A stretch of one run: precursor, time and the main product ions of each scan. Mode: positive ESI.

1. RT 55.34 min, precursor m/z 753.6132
121.9391; 5,
184.0725; 100,
185.0757; 27,
186.0772; 6,
594.8116; 4,
649.6378; 5

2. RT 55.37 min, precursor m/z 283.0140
55.0178; 12,
88.0755; 51,
142.0859; 100

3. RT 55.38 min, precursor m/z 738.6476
184.0732; 100,
320.2255; 4,
508.7382; 4,
526.4965; 4

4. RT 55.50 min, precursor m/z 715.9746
97.0760; 3,
338.7717; 5,
354.7880; 3,
355.7815; 6,
356.7798; 58,
371.7670; 11,
372.7762; 6,
383.7794; 6,
384.7747; 100,
398.7759; 6,
399.7617; 36,
400.7690; 23,
425.8338; 4,
426.8214; 84,
430.7437; 6,
441.8088; 40,
442.8148; 9,
468.8690; 64,
472.7908; 14,
479.8438; 5,
483.8557; 30,
494.8316; 5,
495.8432; 5,
510.9152; 73,
514.8377; 39,
515.8448; 9,
523.8411; 4,
526.9122; 5,
536.8788; 4,
542.9061; 20,
563.9434; 11,
564.8759; 10,
578.9299; 37,
591.9371; 13,
605.9896; 26,
715.9767; 8

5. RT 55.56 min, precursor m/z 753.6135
184.0726; 100,
185.0756; 27,
186.0777; 9,
349.8950; 4,
352.9238; 5,
642.6154; 5

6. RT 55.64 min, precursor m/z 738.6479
78.9974; 4,
124.7162; 5,
142.7161; 5,
150.2503; 8,
150.2611; 21,
151.3521; 5,
181.5659; 9,
181.5842; 14,
184.0726; 100,
199.6387; 5,
421.6202; 5

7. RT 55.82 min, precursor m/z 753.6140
184.0725; 100,
185.0757; 25,
186.0768; 9,
322.3229; 5

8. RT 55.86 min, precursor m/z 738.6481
70.9832; 5,
125.0014; 4,
184.0732; 100,
439.1985; 4,
514.7388; 4

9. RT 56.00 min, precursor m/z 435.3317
124.0435; 5,
165.0392; 11,
171.0140; 9,
181.0343; 71,
183.0495; 18,
199.0449; 100,
221.8663; 6,
435.3326; 11

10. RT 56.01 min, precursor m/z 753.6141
86.0963; 4,
184.0731; 100,
185.0765; 15

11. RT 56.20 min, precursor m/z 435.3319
57.9152; 6,
165.0394; 12,
171.0150; 6,
181.0340; 61,
183.0495; 22,
199.0446; 100,
358.8985; 6,
435.3312; 8

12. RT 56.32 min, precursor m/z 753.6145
86.0960; 4,
184.0726; 100,
185.0761; 21,
186.0777; 9

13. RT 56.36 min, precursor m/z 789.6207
184.0731; 100,
185.0766; 14,
186.0773; 4

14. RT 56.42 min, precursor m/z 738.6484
77.7495; 4,
102.4520; 4,
150.2552; 13,
150.2672; 8,
181.5641; 4,
181.5805; 15,
184.0733; 100,
284.9097; 5,
326.9991; 5

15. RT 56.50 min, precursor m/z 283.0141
55.0178; 13,
88.0755; 51,
142.0860; 100

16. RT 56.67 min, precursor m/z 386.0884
73.0467; 15,
91.0572; 10,
99.0431; 7,
99.8503; 6,
100.0475; 7,
144.9927; 40,
149.0439; 14,
150.0455; 6,
160.9883; 15,
163.0032; 28,
167.0549; 8,
173.0245; 8,
217.0152; 10,
219.0294; 82,
221.0843; 17,
222.0848; 22,
225.0421; 37,
226.0424; 39,
227.0215; 11,
228.0216; 6,
239.0935; 16,
240.0947; 19,
245.0086; 100,
254.2970; 6,
263.0191; 49,
357.8292; 6

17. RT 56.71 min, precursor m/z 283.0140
55.0177; 12,
88.0753; 50,
142.0856; 100

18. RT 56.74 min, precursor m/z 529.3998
86.0964; 5,
104.1065; 68,
132.0521; 4,
184.0726; 100,
529.3970; 21

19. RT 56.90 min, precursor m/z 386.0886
91.0570; 11,
159.9900; 8,
163.0033; 16,
167.0549; 11,
168.0553; 5,
178.9980; 15,
181.0135; 11,
197.0074; 6,
219.0292; 32,
225.0422; 14,
226.0423; 21,
233.0091; 6,
235.0251; 7,
237.0387; 10,
239.0945; 15,
240.0946; 21,
245.0098; 6,
251.0193; 19,
263.0194; 100,
300.0599; 4,
312.0923; 4

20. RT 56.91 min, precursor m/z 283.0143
55.0177; 12,
88.0754; 50,
142.0857; 100

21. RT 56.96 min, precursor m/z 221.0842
45.0334; 5,
59.0489; 4,
73.0278; 4,
73.0466; 35,
75.0432; 16,
91.0571; 20,
93.0541; 9,
93.0693; 4,
97.0658; 4,
135.1161; 5,
149.0229; 100

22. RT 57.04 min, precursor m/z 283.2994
55.0180; 12,
88.0758; 48,
142.0865; 100

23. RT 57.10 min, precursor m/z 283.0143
55.0179; 12,
88.0756; 51,
142.0861; 100

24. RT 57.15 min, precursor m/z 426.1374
75.0264; 6,
225.8453; 7,
229.0011; 100,
271.0271; 52,
289.0376; 10,
349.0742; 17,
408.1929; 6,
416.0157; 6

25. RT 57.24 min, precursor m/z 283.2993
55.0177; 13,
88.0753; 50,
142.0856; 100

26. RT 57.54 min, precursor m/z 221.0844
45.0336; 4,
73.0468; 5,
75.0437; 5,
77.9953; 3,
91.0570; 33,
93.0537; 12,
95.0857; 4,
149.0228; 100,
170.0607; 3,
177.0545; 4

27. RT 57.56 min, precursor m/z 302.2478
55.0178; 8,
57.0699; 7,
99.0438; 100,
141.0919; 6

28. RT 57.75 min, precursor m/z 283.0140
55.0177; 13,
88.0754; 53,
142.0858; 100

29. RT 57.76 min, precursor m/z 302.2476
55.0179; 10,
99.0438; 100,
109.1008; 4,
213.1117; 5

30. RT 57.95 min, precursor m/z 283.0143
55.0178; 12,
88.0755; 48,
142.0860; 100

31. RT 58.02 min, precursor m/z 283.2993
55.0177; 13,
88.0753; 50,
142.0856; 100

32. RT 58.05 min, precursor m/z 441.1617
99.0437; 100,
146.0105; 4,
352.1151; 12

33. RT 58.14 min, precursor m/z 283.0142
55.0178; 13,
88.0755; 51,
142.0860; 100

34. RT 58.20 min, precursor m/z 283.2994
55.0178; 13,
88.0755; 53,
142.0860; 100

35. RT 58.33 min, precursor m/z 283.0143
55.0177; 13,
88.0753; 51,
142.0856; 100

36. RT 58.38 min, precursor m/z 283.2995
55.0177; 13,
88.0753; 49,
142.0856; 100

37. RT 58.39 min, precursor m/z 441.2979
68.9999; 4,
99.0439; 100,
352.1154; 14,
441.2952; 8

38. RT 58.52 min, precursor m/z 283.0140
55.0178; 13,
88.0755; 51,
142.0861; 100

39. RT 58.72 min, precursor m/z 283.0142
55.0178; 13,
88.0755; 47,
142.0859; 100

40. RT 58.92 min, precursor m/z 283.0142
55.0177; 11,
88.0754; 48,
142.0857; 100

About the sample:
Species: Homo sapiens
Mass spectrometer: Orbitrap Eclipse
Sample: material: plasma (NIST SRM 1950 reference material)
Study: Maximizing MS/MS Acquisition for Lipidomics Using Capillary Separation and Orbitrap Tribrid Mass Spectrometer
